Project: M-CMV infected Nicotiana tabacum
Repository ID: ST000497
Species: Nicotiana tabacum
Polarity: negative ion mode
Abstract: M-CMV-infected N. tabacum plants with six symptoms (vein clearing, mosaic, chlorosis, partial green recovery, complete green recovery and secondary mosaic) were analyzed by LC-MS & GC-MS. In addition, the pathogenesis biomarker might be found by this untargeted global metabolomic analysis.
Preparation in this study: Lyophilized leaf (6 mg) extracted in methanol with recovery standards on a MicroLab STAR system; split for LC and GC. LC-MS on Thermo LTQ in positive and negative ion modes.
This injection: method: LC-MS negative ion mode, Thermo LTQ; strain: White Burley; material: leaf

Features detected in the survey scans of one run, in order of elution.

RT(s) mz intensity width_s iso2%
360 682.0 3.3e3 7 -
360 211.2 1.5e3 22 -
360 682.9 4.3e3 4 -
360 507.1 3.9e3 6 -
360 563.7 3.9e3 8 -
360 697.7 3.1e3 6 -
360 678.7 2.5e3 2 -
360 498.6 2.5e3 2 -
360 156.2 1.7e3 11 -
360 891.6 1.5e3 4 -
360 944.3 1.4e3 7 -
360 972.6 1.1e3 2 -
360 935.0 8.3e2 4 -
361 858.4 4.2e3 4 -
361 437.5 4.1e3 10 -
361 673.7 3.4e3 12 -
361 698.8 2.5e3 14 -
361 941.9 2.1e3 5 -
361 695.7 1.8e3 7 -
361 870.1 1.5e3 4 -
361 954.0 1.5e3 14 -
361 877.9 1.5e3 7 -
361 609.7 1.4e3 4 -
361 901.8 1.4e3 6 -
361 787.6 1.3e3 2 -
361 837.3 1.3e3 5 -
361 221.2 1.3e3 27 -
361 796.8 1.1e3 3 -
361 426.7 1.0e3 3 -
361 567.5 1.0e3 4 -
361 172.4 3.8e3 3 -
361 931.7 2.0e3 10 -
361 523.5 2.0e3 14 -
361 651.8 2.0e3 24 -
361 341.2 1.8e3 5 -
361 611.4 1.2e3 7 -
361 726.8 1.1e3 16 -
361 203.1 1.1e3 4 -
361 86.1 1.0e3 4 -
361 704.5 9.6e2 5 -
